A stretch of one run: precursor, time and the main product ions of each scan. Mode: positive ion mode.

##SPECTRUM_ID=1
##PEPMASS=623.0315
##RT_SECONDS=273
Peak m/z	Height
125.9657	43
289.9322	65
291.9258	41
331.9432	87
351.9508	71
393.9637	193
413.9691	109
415.9666	134
455.9831	151
457.9795	53
475.9901	178
477.9858	368
540.0039	913
541.0067	96
558.0151	279
623.0316	999
END

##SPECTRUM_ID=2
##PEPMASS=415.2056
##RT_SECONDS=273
Peak m/z	Height
91.0241	49
99.0149	13
103.0264	15
104.0344	11
105.0408	10
107.0572	95
108.0621	24
110.0442	10
111.0172	11
117.0422	33
119.0594	999
120.0624	152
129.0283	11
130.9764	20
133.0399	25
135.0564	154
136.0611	14
END

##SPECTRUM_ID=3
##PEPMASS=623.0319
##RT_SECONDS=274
Peak m/z	Height
289.9316	71
331.9447	113
351.9510	67
353.9458	49
373.9556	48
393.9642	206
413.9710	130
415.9660	120
455.9834	193
457.9803	66
475.9897	193
477.9859	322
540.0043	999
541.0069	94
558.0148	284
623.0317	958
END

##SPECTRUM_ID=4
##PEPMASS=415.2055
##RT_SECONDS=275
Peak m/z	Height
70.0310	16
91.0245	82
105.0401	18
107.0583	25
117.0433	20
119.0592	999
120.0616	114
121.0668	20
133.0399	48
135.0561	178
358.1860	19
375.1968	29
END

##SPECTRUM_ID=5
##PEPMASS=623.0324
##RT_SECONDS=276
Peak m/z	Height
289.9315	49
331.9447	83
351.9515	62
393.9635	164
413.9727	120
415.9667	93
455.9820	172
457.9784	61
475.9904	173
477.9863	329
478.9838	39
540.0044	889
541.0066	94
558.0158	270
623.0317	999
END

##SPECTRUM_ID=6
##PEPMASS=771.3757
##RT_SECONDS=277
Peak m/z	Height
395.2142	11
397.1742	999
398.1775	260
399.1762	61
400.1763	14
415.1852	236
416.1889	68
417.1881	17
END

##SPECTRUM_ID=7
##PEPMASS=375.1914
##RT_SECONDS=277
Peak m/z	Height
138.9970	26
154.9940	49
179.0326	92
194.0573	27
195.0642	47
211.0612	194
212.0655	27
287.0983	37
302.1228	75
319.1253	116
320.1295	22
343.1639	686
344.1673	173
345.1631	39
358.1876	999
359.1906	293
360.1885	65
375.1908	985
END

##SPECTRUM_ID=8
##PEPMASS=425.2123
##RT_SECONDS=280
Peak m/z	Height
130.9765	63
148.9887	33
167.0017	23
167.0391	64
168.0437	18
185.0517	210
186.0547	23
195.0371	41
196.0417	14
213.0484	148
214.0518	37
248.1046	103
249.1068	21
266.1152	999
267.1179	229
280.1324	79
281.1368	30
294.1119	42
END

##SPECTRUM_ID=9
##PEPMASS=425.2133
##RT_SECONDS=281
Peak m/z	Height
98.9458	42
112.9632	116
130.9761	297
148.9888	227
167.0034	58
167.0400	64
185.0511	312
195.0371	62
212.0636	48
213.0496	168
248.1044	81
249.1047	43
266.1147	999
267.1180	206
280.1329	167
281.1335	43
294.1107	34
331.9439	36
END

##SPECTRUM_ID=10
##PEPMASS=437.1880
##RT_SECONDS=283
Peak m/z	Height
95.0570	89
110.0421	119
129.0777	67
136.0527	95
148.9876	59
149.1114	57
175.0976	70
188.0191	54
279.0025	53
303.1068	55
312.2442	111
437.1886	999
END

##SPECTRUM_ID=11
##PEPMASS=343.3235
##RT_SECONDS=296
Peak m/z	Height
130.9782	65
148.9891	48
223.0344	72
255.2171	65
282.2665	999
283.2678	346
284.2762	45
326.2972	108
END

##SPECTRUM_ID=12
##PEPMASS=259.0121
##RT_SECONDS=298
Peak m/z	Height
98.9471	66
112.9644	169
130.9771	999
148.9891	602
166.9564	86
167.0021	283
168.9542	39
184.9723	51
186.9662	58
END

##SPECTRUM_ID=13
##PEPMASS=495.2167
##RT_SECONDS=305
Peak m/z	Height
105.0055	571
106.0092	67
154.9927	25
195.0652	54
211.0619	149
212.0662	16
213.0611	17
365.1417	15
373.1767	53
374.1805	33
383.0894	19
439.1517	123
440.1563	31
478.2167	43
479.2144	41
493.2885	27
495.2177	999
END

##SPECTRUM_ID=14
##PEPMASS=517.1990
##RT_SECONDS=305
Peak m/z	Height
184.0509	36
246.9638	26
249.1642	20
333.0617	20
515.3781	25
517.1995	999
END

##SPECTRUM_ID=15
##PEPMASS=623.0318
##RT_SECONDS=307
Peak m/z	Height
287.9362	44
289.9302	73
290.9150	43
329.9481	42
331.9439	122
351.9501	91
353.9460	44
393.9637	242
413.9706	140
415.9663	134
455.9820	202
457.9780	71
475.9909	226
477.9851	417
540.0039	999
541.0068	94
558.0157	332
623.0317	961
END

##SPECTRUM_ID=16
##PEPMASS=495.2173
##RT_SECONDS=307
Peak m/z	Height
105.0055	464
195.0637	35
211.0596	53
212.0658	35
283.2540	66
373.1766	67
374.1827	50
439.1513	64
440.1594	35
478.2138	85
493.3043	29
495.2172	999
END

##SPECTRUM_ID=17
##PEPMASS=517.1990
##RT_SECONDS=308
Peak m/z	Height
70.0318	37
183.0549	44
515.3649	49
517.1980	999
END

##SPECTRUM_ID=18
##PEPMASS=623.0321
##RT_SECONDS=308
Peak m/z	Height
289.9308	63
290.9142	48
329.9491	43
331.9441	130
351.9514	109
353.9474	44
393.9636	211
395.9590	50
413.9716	143
415.9662	125
455.9820	214
457.9799	66
475.9888	218
477.9850	391
540.0036	999
541.0076	97
558.0150	320
623.0316	896
END

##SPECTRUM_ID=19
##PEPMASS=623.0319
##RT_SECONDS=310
Peak m/z	Height
269.9234	47
289.9315	82
290.9162	46
331.9444	133
351.9522	83
353.9459	47
393.9639	251
413.9698	135
415.9658	137
455.9821	202
457.9778	64
475.9901	203
477.9854	407
478.9853	48
540.0035	964
541.0065	100
558.0145	332
623.0316	999
END

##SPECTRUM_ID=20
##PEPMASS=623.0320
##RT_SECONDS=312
Peak m/z	Height
269.9245	51
289.9321	71
291.9267	51
331.9447	136
351.9512	93
353.9471	49
393.9641	234
395.9587	51
413.9719	132
415.9659	136
455.9838	201
457.9813	68
475.9895	241
477.9859	384
540.0038	999
541.0084	82
558.0154	333
623.0315	907
END

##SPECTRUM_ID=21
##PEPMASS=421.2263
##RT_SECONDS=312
Peak m/z	Height
98.9464	62
112.9635	135
114.1004	65
130.9771	302
146.9587	625
148.9892	405
167.0028	187
203.0276	234
221.0375	277
321.1340	624
322.1400	81
331.9354	88
393.9670	121
419.1749	126
421.2262	999
END

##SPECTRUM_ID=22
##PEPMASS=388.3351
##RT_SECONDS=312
Peak m/z	Height
70.0322	30
88.0444	24
95.0567	23
114.0631	104
130.9770	33
132.0770	698
133.0798	26
150.0892	71
283.2504	999
284.2533	152
285.2571	23
388.3335	190
END

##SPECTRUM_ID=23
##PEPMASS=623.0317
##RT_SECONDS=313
Peak m/z	Height
269.9229	43
289.9315	65
290.9152	42
331.9448	107
351.9517	96
352.9373	40
393.9646	229
395.9599	48
413.9710	136
415.9669	115
455.9823	180
457.9778	65
475.9909	215
477.9855	367
540.0042	999
541.0065	90
558.0153	307
623.0317	961
END

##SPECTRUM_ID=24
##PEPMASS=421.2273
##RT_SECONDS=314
Peak m/z	Height
98.9469	66
100.9629	99
114.0978	106
130.9763	522
146.9579	662
148.9882	324
167.0019	203
171.0417	99
203.0258	160
205.0199	74
221.0395	265
222.0424	78
321.1339	921
419.1783	88
419.2697	103
421.2243	999
END

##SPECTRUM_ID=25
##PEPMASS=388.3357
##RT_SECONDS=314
Peak m/z	Height
88.0456	33
114.0644	48
130.9782	62
132.0768	673
133.0796	91
148.9910	41
150.0906	78
167.0051	30
283.2521	999
284.2564	151
285.2618	48
388.3357	191
END

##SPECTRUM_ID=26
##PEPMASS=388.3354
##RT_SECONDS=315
Peak m/z	Height
70.0331	60
88.0451	62
114.0649	80
132.0769	737
150.0870	47
167.0010	46
225.0217	35
283.2516	999
284.2576	184
388.3346	135
END

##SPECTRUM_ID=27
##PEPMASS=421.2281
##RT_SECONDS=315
Peak m/z	Height
112.9674	283
130.9769	999
146.9587	205
148.9893	779
166.9993	481
171.0394	160
421.2237	328
END

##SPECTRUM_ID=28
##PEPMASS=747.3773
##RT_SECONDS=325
Peak m/z	Height
195.0691	39
211.0614	43
353.1420	19
437.1864	23
517.2786	20
535.2872	21
537.3035	35
568.2822	16
691.3126	39
730.3729	24
747.3786	999
END

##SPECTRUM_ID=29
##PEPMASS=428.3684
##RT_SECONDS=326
Peak m/z	Height
79.0222	24
95.0565	47
109.0714	46
148.9910	46
309.2683	999
310.2716	249
311.2774	44
324.3154	74
325.3216	25
428.3683	132
END

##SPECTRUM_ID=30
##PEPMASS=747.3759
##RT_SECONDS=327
Peak m/z	Height
194.9842	33
211.0588	49
437.1847	18
489.2807	18
518.2822	17
537.3013	40
657.3113	19
691.3164	16
730.3552	28
731.4168	15
747.3761	999
END

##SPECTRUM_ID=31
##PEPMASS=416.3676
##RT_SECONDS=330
Peak m/z	Height
109.0778	20
283.2503	348
284.2557	96
297.2672	999
298.2715	238
413.2633	22
416.3673	95
END

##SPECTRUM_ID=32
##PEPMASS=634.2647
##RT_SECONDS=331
Peak m/z	Height
142.9153	47
204.0122	189
226.9321	22
311.2834	999
312.2894	194
313.2891	22
337.2253	21
368.3458	148
369.3475	35
485.2137	21
510.2807	270
511.2886	93
512.2816	32
541.2385	22
634.2672	295
END

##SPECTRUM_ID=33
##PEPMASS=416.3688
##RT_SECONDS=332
Peak m/z	Height
119.0603	29
228.9621	29
283.2512	815
284.2538	194
297.2671	999
298.2705	297
299.2768	45
416.3683	103
END

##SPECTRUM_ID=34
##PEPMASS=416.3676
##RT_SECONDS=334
Peak m/z	Height
64.9412	39
283.2514	999
284.2567	204
297.2672	767
298.2703	168
416.3706	155
END

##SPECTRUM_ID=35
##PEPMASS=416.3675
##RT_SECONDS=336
Peak m/z	Height
88.0459	48
114.0657	106
132.0775	862
133.0793	64
150.0894	103
283.2515	604
284.2519	104
297.2662	79
311.2842	999
312.2855	446
416.3663	371
END

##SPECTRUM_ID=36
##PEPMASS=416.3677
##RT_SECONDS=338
Peak m/z	Height
70.0313	33
86.0652	13
88.0452	28
114.0632	56
119.0588	34
132.0770	821
133.0812	57
136.9059	13
148.9983	12
150.0905	42
151.0930	14
283.2515	46
297.2665	29
311.2839	999
312.2869	281
313.2887	20
416.3684	289
END

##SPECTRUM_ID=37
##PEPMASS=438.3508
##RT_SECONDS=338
Peak m/z	Height
88.0455	27
114.0636	43
132.0772	706
133.0812	72
395.1570	290
396.1634	63
397.1595	49
398.2404	24
436.2160	20
438.3506	999
END

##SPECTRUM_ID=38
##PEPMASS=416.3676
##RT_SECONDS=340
Peak m/z	Height
71.0527	13
80.9190	12
83.0517	12
88.0461	15
114.0652	100
119.0595	24
132.0773	775
133.0813	70
134.0851	18
150.0914	77
297.2684	19
311.2836	999
312.2882	235
313.2927	45
416.3671	243
END

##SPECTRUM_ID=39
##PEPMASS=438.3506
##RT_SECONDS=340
Peak m/z	Height
114.0649	29
132.0775	583
133.0793	40
326.1965	31
339.2813	29
395.1584	445
396.1636	104
398.2354	38
438.3503	999
END

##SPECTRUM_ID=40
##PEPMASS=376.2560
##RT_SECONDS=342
Peak m/z	Height
86.0290	318
91.0233	59
117.0432	239
119.0593	764
120.0631	84
130.0533	53
130.9754	55
131.0605	140
143.0615	45
145.0779	999
146.0815	136
157.0822	46
159.0946	568
160.0988	113
171.0955	38
185.1124	106
249.1448	34
376.2555	152
END

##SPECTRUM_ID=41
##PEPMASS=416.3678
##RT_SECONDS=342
Peak m/z	Height
88.0456	42
114.0637	110
119.0599	19
132.0771	904
133.0785	56
150.0917	86
283.2497	16
297.2601	16
311.2843	999
312.2875	307
313.2946	34
416.3670	245
END

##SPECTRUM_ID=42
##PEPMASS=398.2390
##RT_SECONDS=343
Peak m/z	Height
109.0746	24
171.0396	33
395.3497	27
398.2383	999
END

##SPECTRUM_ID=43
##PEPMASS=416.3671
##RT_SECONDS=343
Peak m/z	Height
84.0503	21
114.0647	86
119.0597	32
132.0770	764
133.0802	88
134.0842	23
150.0895	35
173.1077	21
311.2842	999
312.2885	277
313.2994	24
416.3670	241
END

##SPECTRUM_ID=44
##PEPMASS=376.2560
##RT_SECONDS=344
Peak m/z	Height
86.0289	230
91.0230	33
104.0331	45
117.0431	254
119.0593	675
130.0508	38
130.9777	46
131.0596	189
143.0610	67
145.0778	999
146.0805	174
159.0945	574
160.0994	118
171.0958	66
185.1132	86
204.1561	39
376.2555	111
END

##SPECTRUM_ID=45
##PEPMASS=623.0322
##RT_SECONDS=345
Peak m/z	Height
269.9250	42
289.9319	66
331.9449	97
351.9508	74
353.9467	42
393.9642	209
413.9715	133
415.9669	106
455.9821	174
457.9790	45
475.9889	199
477.9857	362
540.0043	920
541.0084	103
558.0145	335
623.0316	999
END

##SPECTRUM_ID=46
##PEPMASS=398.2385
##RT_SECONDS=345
Peak m/z	Height
397.1679	83
398.2372	999
END

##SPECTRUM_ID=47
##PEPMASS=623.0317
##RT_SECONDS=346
Peak m/z	Height
125.9657	44
289.9305	61
290.9158	49
331.9441	94
351.9512	74
353.9467	60
393.9642	208
395.9608	46
413.9704	127
415.9661	133
455.9835	179
457.9808	55
475.9905	197
477.9856	393
540.0036	999
541.0069	94
558.0157	306
623.0320	973
END

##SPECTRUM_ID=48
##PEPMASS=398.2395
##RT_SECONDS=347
Peak m/z	Height
311.2847	375
396.2149	176
398.2373	999
END

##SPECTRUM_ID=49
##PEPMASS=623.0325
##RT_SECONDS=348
Peak m/z	Height
125.9655	45
269.9240	52
289.9307	69
331.9445	126
351.9517	95
353.9466	55
393.9643	216
395.9605	64
413.9717	142
415.9662	130
455.9830	198
457.9800	62
475.9900	205
477.9855	403
540.0039	999
541.0063	103
558.0148	319
623.0314	915
END

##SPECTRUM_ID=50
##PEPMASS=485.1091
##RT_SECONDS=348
Peak m/z	Height
211.0623	91
485.1106	999
END

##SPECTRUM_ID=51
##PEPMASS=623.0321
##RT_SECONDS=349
Peak m/z	Height
269.9234	45
289.9315	61
311.9377	45
329.9477	57
331.9443	130
351.9523	94
353.9474	46
393.9633	237
413.9709	159
415.9666	153
455.9836	183
457.9782	71
475.9890	239
477.9862	390
540.0036	999
541.0059	103
558.0154	297
623.0308	959
END

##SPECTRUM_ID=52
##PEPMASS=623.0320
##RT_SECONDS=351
Peak m/z	Height
289.9319	78
329.9486	39
331.9449	132
351.9504	81
353.9482	47
373.9572	44
393.9642	225
413.9699	139
415.9672	141
455.9836	209
457.9799	66
475.9903	233
477.9859	375
540.0040	999
541.0060	103
558.0157	308
623.0319	964
END

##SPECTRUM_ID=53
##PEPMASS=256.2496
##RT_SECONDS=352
Peak m/z	Height
81.0406	18
88.0455	122
100.0467	24
102.0632	107
116.0790	83
130.0969	34
155.0368	34
158.1307	33
186.1675	21
256.2494	999
END

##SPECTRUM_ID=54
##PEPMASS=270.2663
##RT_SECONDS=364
Peak m/z	Height
83.0529	45
88.0438	48
102.0617	108
107.0596	36
270.2666	999
END

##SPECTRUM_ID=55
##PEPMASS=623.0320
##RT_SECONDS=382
Peak m/z	Height
269.9235	55
289.9321	70
331.9435	115
351.9510	110
353.9469	61
373.9586	50
393.9641	232
413.9707	166
415.9662	147
455.9830	175
457.9809	75
475.9909	216
477.9849	390
478.9810	56
540.0042	988
541.0096	96
558.0156	352
623.0317	999
END

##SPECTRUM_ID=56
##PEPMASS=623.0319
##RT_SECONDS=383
Peak m/z	Height
269.9232	57
289.9330	74
331.9449	123
351.9526	89
353.9467	47
373.9557	54
393.9648	213
395.9611	48
413.9705	162
415.9678	143
455.9836	191
457.9796	57
475.9901	233
477.9858	366
540.0039	999
541.0074	111
558.0154	331
623.0319	960
END

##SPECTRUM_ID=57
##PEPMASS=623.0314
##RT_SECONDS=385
Peak m/z	Height
289.9307	74
290.9144	50
291.9266	45
331.9439	110
351.9514	80
353.9480	48
393.9642	214
395.9610	43
413.9702	130
415.9655	135
455.9829	192
457.9790	48
475.9886	216
477.9861	373
540.0043	999
541.0067	90
558.0140	343
623.0315	874
END

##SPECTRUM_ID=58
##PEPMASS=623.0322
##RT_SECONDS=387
Peak m/z	Height
289.9316	70
290.9163	47
329.9472	41
331.9448	121
351.9518	80
353.9480	59
393.9639	217
395.9603	45
413.9718	137
415.9666	142
455.9828	191
457.9787	70
475.9900	186
477.9854	385
540.0047	979
541.0059	88
558.0157	295
623.0325	999
END

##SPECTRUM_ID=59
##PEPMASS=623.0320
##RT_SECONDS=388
Peak m/z	Height
289.9321	66
290.9151	40
329.9488	41
331.9453	107
351.9503	93
353.9472	42
373.9564	41
393.9641	226
413.9723	132
415.9665	134
455.9834	195
457.9793	53
475.9897	205
477.9851	370
540.0039	999
541.0080	90
558.0152	302
623.0312	961
END

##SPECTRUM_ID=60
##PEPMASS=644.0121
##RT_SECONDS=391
Peak m/z	Height
136.9861	50
255.2218	193
283.2508	999
284.2543	239
311.2820	195
312.2853	109
523.4769	50
545.4504	51
640.5978	140
641.4193	132
641.5949	180
641.7361	72
642.4046	83
END

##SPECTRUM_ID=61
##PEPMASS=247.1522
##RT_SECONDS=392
Peak m/z	Height
83.0288	27
107.0322	83
120.0545	75
124.0614	999
125.0628	63
148.0646	263
154.0517	30
165.0909	120
206.1216	25
END

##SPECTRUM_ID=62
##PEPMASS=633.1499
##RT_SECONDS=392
Peak m/z	Height
194.9830	14
223.0485	16
225.0307	19
227.0231	17
284.9956	15
286.0022	22
286.9921	18
299.0623	15
301.0426	19
355.0613	21
357.0558	57
630.4246	16
631.4790	19
633.1479	999
END

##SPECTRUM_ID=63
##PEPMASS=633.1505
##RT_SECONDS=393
Peak m/z	Height
73.0135	9
194.9840	18
223.0454	30
224.0478	12
225.0378	13
286.9948	16
299.0508	28
300.0518	13
301.0514	17
355.0634	15
356.0641	36
357.0594	56
358.0628	18
359.0226	12
361.0223	18
371.0962	12
372.0902	13
633.1498	999
END

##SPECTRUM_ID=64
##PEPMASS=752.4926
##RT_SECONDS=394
Peak m/z	Height
89.0280	30
133.0618	26
140.0440	19
166.0700	38
177.0917	14
188.0830	33
194.9787	18
198.9558	17
283.0044	19
437.1924	23
577.4762	13
633.1500	13
634.1554	13
635.1527	14
749.4905	26
752.4908	999
END

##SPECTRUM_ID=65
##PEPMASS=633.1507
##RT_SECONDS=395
Peak m/z	Height
194.9825	17
223.0462	27
224.0504	16
225.0404	24
227.0258	13
285.9944	19
286.9936	33
299.0504	34
300.0497	22
301.0507	26
355.0560	33
356.0626	33
357.0592	57
359.0229	21
359.0558	14
361.0156	13
430.0845	12
633.1500	999
END

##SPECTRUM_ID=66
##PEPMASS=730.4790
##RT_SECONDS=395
Peak m/z	Height
81.0365	15
122.0720	12
133.0626	28
144.0528	35
166.0672	34
194.9831	195
377.2104	12
537.4945	26
538.4917	12
579.4607	13
644.0170	13
686.4392	24
687.4435	13
727.4111	20
727.4611	17
728.3978	15
728.4550	19
730.4776	999
END

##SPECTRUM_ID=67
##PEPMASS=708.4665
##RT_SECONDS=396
Peak m/z	Height
133.0604	18
144.0545	23
166.0674	17
177.0921	20
187.0387	13
188.0836	13
198.9538	38
299.2451	26
341.2622	26
342.2637	12
521.4503	17
523.4694	29
535.4698	24
537.4854	96
538.4861	32
539.4637	17
705.4459	17
708.4650	999
END

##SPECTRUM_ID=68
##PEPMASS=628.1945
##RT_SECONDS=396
Peak m/z	Height
73.0131	111
149.0213	155
223.0479	505
225.0274	208
266.9886	123
281.0381	204
284.9975	366
285.9993	124
299.0506	471
300.0508	118
301.0509	91
355.0617	999
356.0624	326
357.0570	222
359.0209	286
371.0937	118
372.0950	111
373.0729	100
END

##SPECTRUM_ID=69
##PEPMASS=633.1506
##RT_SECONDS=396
Peak m/z	Height
167.0382	26
194.9843	36
223.0470	67
225.0271	29
226.0312	23
284.9951	49
286.9980	55
299.0523	56
300.0508	23
301.0543	43
305.0176	24
355.0629	48
356.0623	47
357.0568	94
361.0172	45
432.0810	24
631.4988	29
633.1500	999
END

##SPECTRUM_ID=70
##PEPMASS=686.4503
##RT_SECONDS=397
Peak m/z	Height
97.0704	15
133.0627	18
144.0543	22
166.0690	23
177.0916	16
188.0822	15
194.9840	471
495.4366	138
496.4392	34
510.4532	14
511.4581	26
517.4187	35
587.5003	16
588.5078	13
683.6467	11
686.4509	999
END

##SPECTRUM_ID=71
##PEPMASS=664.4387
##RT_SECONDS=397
Peak m/z	Height
97.0727	20
133.0618	24
136.0391	18
145.0257	42
183.1531	13
211.1892	20
283.2508	44
285.2306	13
311.2837	76
312.2884	16
355.2379	20
369.2548	14
495.4364	235
496.4427	52
523.4689	32
607.3883	13
622.0269	13
664.4384	999
END

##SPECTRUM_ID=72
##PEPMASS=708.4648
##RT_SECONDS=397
Peak m/z	Height
133.0618	30
144.0553	15
166.0684	17
177.0931	16
194.9831	30
195.9884	21
198.9576	35
299.2518	31
341.2592	99
358.7595	15
377.2003	16
523.4743	43
524.4805	19
537.4846	144
538.4926	65
539.4697	16
705.4921	24
708.4650	999
END

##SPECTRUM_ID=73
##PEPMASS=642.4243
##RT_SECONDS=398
Peak m/z	Height
89.0303	18
123.0912	9
133.0610	12
144.0533	18
177.0913	18
255.2200	58
283.2503	173
284.2527	25
311.2851	50
312.2850	11
333.1754	13
341.2209	10
355.2472	10
523.4687	23
524.4786	13
545.4525	24
640.5905	111
642.4238	999
END

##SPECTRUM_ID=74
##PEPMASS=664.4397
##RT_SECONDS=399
Peak m/z	Height
109.0724	33
123.0914	23
133.0606	25
136.0373	45
145.0244	25
166.0683	34
211.1869	47
283.2517	172
311.2846	124
341.2299	24
355.2432	30
495.4371	344
496.4383	100
523.4709	78
524.4674	41
622.0248	25
661.4672	29
664.4387	999
END

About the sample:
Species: Micrococcus sp.
Instrument: impact HD
Study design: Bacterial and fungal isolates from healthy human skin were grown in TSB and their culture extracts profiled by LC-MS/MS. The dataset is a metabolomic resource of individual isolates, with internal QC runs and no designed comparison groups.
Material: culture extract of skin isolate
Medium: TSB
Setting: human skin isolate
Extract: SPE HLB, 100% MeOH elution
Dataset: Human Skin Microbiome Isolates
Accession: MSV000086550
